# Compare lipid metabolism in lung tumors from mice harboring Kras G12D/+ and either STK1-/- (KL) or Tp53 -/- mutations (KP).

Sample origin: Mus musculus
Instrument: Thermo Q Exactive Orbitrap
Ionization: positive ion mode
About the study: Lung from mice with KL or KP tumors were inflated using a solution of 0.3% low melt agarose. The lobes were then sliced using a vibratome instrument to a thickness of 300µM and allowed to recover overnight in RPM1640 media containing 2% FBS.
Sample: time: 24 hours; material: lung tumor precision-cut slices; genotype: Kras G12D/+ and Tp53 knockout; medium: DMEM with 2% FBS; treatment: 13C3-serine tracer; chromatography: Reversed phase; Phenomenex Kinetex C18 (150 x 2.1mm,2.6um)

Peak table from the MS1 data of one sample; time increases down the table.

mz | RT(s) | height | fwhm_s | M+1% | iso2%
338.341 | 480 | 6.4e5 | 6 | 19 | -
506.361 | 480 | 1.2e6 | 7 | - | -
666.471 | 481 | 1.1e6 | 6 | 30 | 9
564.367 | 481 | 5.3e5 | 6 | 36 | -
530.358 | 482 | 7.8e5 | 5 | 30 | -
508.377 | 483 | 3.0e6 | 6 | 28 | 5
546.353 | 485 | 3.8e6 | 6 | 28 | 5
624.460 | 486 | 7.1e5 | 5 | 36 | 10
659.287 | 487 | 2.1e6 | 5 | 35 | 8
696.354 | 488 | 9.8e5 | 6 | 71 | 22
669.486 | 489 | 9.4e5 | 14 | 39 | 9
504.306 | 490 | 8.7e5 | 5 | 28 | -
700.453 | 490 | 6.5e5 | 6 | 35 | -
678.470 | 491 | 4.8e6 | 8 | 38 | 8
608.393 | 491 | 2.7e6 | 6 | 32 | -
666.434 | 491 | 7.1e5 | 7 | 44 | 11
676.417 | 491 | 1.2e6 | 6 | 33 | -
808.570 | 492 | 2.3e6 | 8 | 48 | 13
636.460 | 492 | 1.7e6 | 14 | 37 | 7
732.479 | 492 | 1.2e6 | 6 | 37 | 8
600.343 | 492 | 1.2e6 | 5 | 30 | 30
830.553 | 492 | 7.0e5 | 15 | 47 | -
676.455 | 493 | 2.2e6 | 7 | 39 | -
566.382 | 494 | 2.3e6 | 6 | 30 | 5
580.360 | 496 | 7.0e5 | 6 | 33 | 13
642.514 | 498 | 6.1e5 | 5 | 32 | -
583.419 | 498 | 1.1e6 | 5 | 29 | 5
1047.734 | 499 | 2.6e6 | 4 | 54 | 18
1069.716 | 499 | 8.7e5 | 4 | 53 | 15
604.311 | 499 | 7.3e5 | 6 | 31 | 34
562.326 | 499 | 2.5e6 | 6 | 28 | 6
806.554 | 500 | 9.5e5 | 10 | 47 | -
828.537 | 500 | 9.8e5 | 8 | 47 | -
692.486 | 503 | 7.9e5 | 10 | 37 | 10
598.489 | 503 | 6.4e5 | 5 | 32 | 7
703.538 | 504 | 2.1e6 | 8 | 41 | 11
504.306 | 504 | 4.0e6 | 6 | 27 | 6
963.641 | 504 | 3.5e6 | 4 | 50 | 19
985.623 | 504 | 1.1e6 | 5 | 54 | 21
680.450 | 505 | 3.5e6 | 5 | 35 | 8
702.432 | 505 | 5.3e5 | 5 | 36 | -
526.288 | 505 | 6.6e5 | 9 | - | -
560.390 | 505 | 5.2e5 | 6 | 30 | 10
523.325 | 506 | 1.7e6 | 6 | 29 | -
706.537 | 506 | 5.6e5 | 2 | 38 | -
664.455 | 506 | 1.5e6 | 10 | 69 | 17
683.543 | 507 | 5.4e5 | 5 | 42 | 11
550.387 | 510 | 2.3e6 | 6 | 34 | 5
554.463 | 510 | 6.0e5 | 5 | 33 | 7
690.471 | 510 | 8.9e5 | 7 | 37 | -
666.471 | 511 | 2.6e6 | 5 | 38 | 8
721.487 | 511 | 5.6e5 | 6 | 36 | 8
543.418 | 514 | 2.2e6 | 5 | 32 | 5
685.481 | 517 | 6.7e5 | 6 | 42 | 9
628.374 | 518 | 7.4e5 | 6 | 32 | 30
672.505 | 520 | 7.0e5 | 12 | - | -
732.479 | 523 | 1.0e6 | 13 | 38 | 7
849.694 | 524 | 1.4e6 | 7 | - | -
700.453 | 524 | 7.1e5 | 7 | 39 | 9
825.694 | 524 | 6.1e5 | 7 | 53 | 17
830.554 | 526 | 1.5e6 | 6 | 46 | -
530.358 | 527 | 9.1e5 | 6 | 27 | -
565.400 | 527 | 4.3e6 | 6 | 27 | 5
508.376 | 527 | 3.4e6 | 6 | 31 | -
551.391 | 527 | 9.8e5 | 5 | 27 | 6
546.436 | 527 | 5.3e5 | 6 | 33 | -
788.544 | 527 | 5.2e5 | 18 | 53 | -
538.387 | 528 | 1.1e6 | 5 | - | -
542.412 | 528 | 7.0e5 | 5 | - | -
508.412 | 528 | 5.9e5 | 5 | 33 | -
628.194 | 529 | 6.4e5 | 5 | 48 | 25
532.374 | 529 | 6.3e5 | 5 | 32 | -
510.392 | 529 | 2.9e6 | 6 | 32 | 4
699.497 | 532 | 1.7e6 | 5 | 39 | 9
501.371 | 533 | 2.4e6 | 5 | 29 | 5
523.353 | 533 | 1.0e6 | 5 | 26 | 4
828.539 | 534 | 9.9e5 | 12 | 46 | -
594.413 | 538 | 1.8e6 | 6 | 35 | 7
793.628 | 538 | 3.2e6 | 5 | 49 | 12
706.502 | 544 | 5.2e5 | 8 | 41 | 11
947.502 | 546 | 5.7e5 | 5 | 48 | 14
539.392 | 546 | 1.3e6 | 9 | 30 | 7
925.520 | 546 | 9.7e5 | 5 | 48 | 14
655.584 | 549 | 4.6e6 | 5 | 43 | 10
755.560 | 552 | 7.6e5 | 5 | 47 | 11
760.515 | 552 | 7.2e5 | 6 | 47 | -
793.627 | 554 | 5.4e6 | 5 | 49 | 12
621.459 | 555 | 5.7e5 | 6 | 32 | 8
656.405 | 556 | 2.1e6 | 5 | 34 | 28
552.402 | 556 | 1.6e6 | 5 | 31 | 7
812.541 | 558 | 8.7e5 | 23 | - | -
620.428 | 559 | 1.6e6 | 5 | 37 | 8
948.329 | 560 | 8.0e5 | 5 | 40 | 13
608.428 | 561 | 5.7e5 | 6 | 36 | 9
657.234 | 564 | 2.4e6 | 6 | 28 | 8
905.477 | 564 | 1.1e6 | 5 | 109 | -
578.417 | 564 | 1.0e6 | 6 | 36 | 8
761.496 | 564 | 5.7e5 | 6 | 46 | 10
927.458 | 565 | 7.7e5 | 5 | 94 | -
1153.719 | 565 | 7.1e5 | 6 | 60 | 27
733.548 | 566 | 9.6e5 | 5 | 42 | 15
619.613 | 567 | 1.7e6 | 4 | 41 | 10
788.543 | 571 | 5.3e6 | 12 | 45 | -
810.525 | 571 | 5.9e5 | 12 | 42 | -
508.436 | 572 | 3.5e6 | 7 | 38 | 5
826.507 | 573 | 9.2e5 | 6 | 42 | 14
702.213 | 573 | 7.1e5 | 5 | 53 | 31
557.208 | 576 | 1.3e6 | 5 | 20 | -
925.519 | 578 | 1.5e6 | 5 | 55 | -
947.501 | 578 | 6.4e5 | 5 | 47 | -
925.724 | 581 | 9.0e5 | 58 | - | -
1223.990 | 581 | 8.4e5 | 4 | 88 | 40
604.433 | 581 | 1.8e6 | 6 | 33 | 7
644.425 | 582 | 7.0e5 | 5 | 34 | -
826.506 | 582 | 1.2e6 | 6 | 49 | 12
926.728 | 582 | 6.3e5 | 55 | - | -
860.512 | 584 | 2.0e6 | 6 | 47 | 13
865.467 | 585 | 1.1e6 | 6 | 45 | 13
671.644 | 585 | 5.7e5 | 3 | 42 | 9
538.422 | 585 | 5.2e5 | 6 | 36 | -
814.559 | 587 | 6.5e5 | 37 | - | -
720.517 | 588 | 7.1e5 | 10 | 45 | 11
770.530 | 588 | 5.8e5 | 13 | - | -
748.548 | 589 | 4.1e6 | 13 | - | -
803.542 | 590 | 2.7e6 | 4 | 56 | 15
798.587 | 590 | 7.5e5 | 4 | 48 | 12
606.476 | 591 | 2.9e6 | 5 | 34 | 6
628.457 | 591 | 5.6e5 | 4 | 36 | -
786.512 | 593 | 1.0e6 | 5 | 45 | -
621.375 | 593 | 9.3e5 | 5 | 35 | 7
791.467 | 593 | 8.8e5 | 5 | - | -
789.610 | 593 | 5.8e5 | 5 | 47 | 14
917.575 | 596 | 5.7e5 | 5 | 60 | -
576.464 | 600 | 5.9e5 | 5 | 34 | -
927.534 | 601 | 1.5e6 | 6 | 62 | 19
949.516 | 601 | 6.0e5 | 5 | 47 | -
840.955 | 601 | 5.6e5 | 5 | 88 | -
606.448 | 601 | 7.7e5 | 6 | 33 | -
786.511 | 602 | 1.9e6 | 5 | 47 | 12
826.506 | 602 | 1.3e6 | 7 | 39 | 16
791.466 | 602 | 1.3e6 | 5 | 44 | 12
818.589 | 602 | 1.2e6 | 15 | 56 | -
854.939 | 602 | 8.1e5 | 5 | 87 | -
512.196 | 602 | 4.0e6 | 5 | 25 | 4
1686.890 | 602 | 1.2e6 | 5 | 103 | 50
621.375 | 602 | 9.5e5 | 5 | 37 | 8
832.957 | 603 | 4.0e6 | 5 | 83 | -
1153.719 | 603 | 2.2e6 | 7 | 66 | 23
1664.908 | 603 | 9.0e5 | 6 | 90 | 56
843.948 | 603 | 6.1e5 | 5 | 105 | -
767.926 | 603 | 5.4e5 | 6 | 105 | -
749.542 | 603 | 2.6e6 | 5 | 42 | 11
860.312 | 603 | 1.0e6 | 5 | 38 | 14
620.490 | 603 | 6.6e5 | 5 | 38 | -
759.928 | 604 | 2.7e6 | 7 | 81 | -
711.646 | 605 | 1.2e6 | 4 | 47 | 11
722.532 | 605 | 6.2e5 | 6 | 43 | 20
770.919 | 605 | 5.6e5 | 7 | 70 | -
1540.833 | 606 | 1.2e6 | 6 | 87 | 45
1518.851 | 606 | 1.1e6 | 5 | 88 | 39
775.567 | 606 | 1.1e6 | 18 | 25 | -
661.406 | 606 | 6.3e5 | 5 | 44 | -
657.234 | 607 | 4.3e6 | 6 | 27 | 7
862.623 | 607 | 2.6e6 | 6 | 50 | 18
1065.703 | 607 | 9.0e5 | 6 | 53 | 22
849.693 | 607 | 3.2e6 | 68 | 57 | 19
580.433 | 607 | 2.1e6 | 6 | 32 | 9
899.708 | 608 | 2.0e6 | 46 | 62 | 22
974.727 | 608 | 1.1e6 | 43 | 41 | -
825.693 | 608 | 9.4e5 | 82 | 59 | -
521.456 | 610 | 6.7e5 | 7 | 39 | -
694.501 | 610 | 2.1e6 | 5 | 44 | 9
973.724 | 610 | 1.5e6 | 48 | - | -
777.231 | 610 | 5.6e5 | 4 | 62 | 26
776.231 | 611 | 7.0e5 | 5 | - | -
865.667 | 611 | 6.2e5 | 42 | 63 | -
1356.798 | 611 | 1.1e6 | 5 | 78 | 30
566.441 | 611 | 7.1e5 | 5 | 36 | -
538.386 | 611 | 5.4e5 | 5 | 35 | -
749.542 | 612 | 4.0e6 | 6 | 42 | 11
1378.780 | 612 | 9.0e5 | 5 | 79 | 42
678.902 | 612 | 8.7e5 | 5 | 92 | -
882.753 | 612 | 6.1e5 | 50 | 66 | -
571.396 | 612 | 5.5e5 | 5 | 44 | -
772.547 | 612 | 5.1e6 | 8 | 46 | -
823.551 | 612 | 1.2e6 | 10 | - | -
812.527 | 613 | 2.3e6 | 11 | 41 | 11
817.482 | 613 | 1.1e6 | 10 | 45 | 11
886.760 | 613 | 7.0e5 | 43 | 57 | -
953.550 | 613 | 5.6e5 | 5 | 56 | -
568.492 | 613 | 5.5e5 | 5 | 44 | -
775.490 | 613 | 5.5e5 | 6 | 34 | -
606.448 | 613 | 5.2e6 | 6 | 38 | 7
661.406 | 613 | 8.5e5 | 5 | 33 | -
571.471 | 613 | 6.9e5 | 6 | 39 | -
1010.790 | 613 | 5.5e5 | 11 | 77 | 37
822.547 | 614 | 2.7e6 | 10 | - | -
816.574 | 614 | 1.1e6 | 6 | 47 | -
1169.714 | 614 | 1.0e6 | 5 | 55 | 21
551.467 | 614 | 7.7e5 | 5 | 40 | -
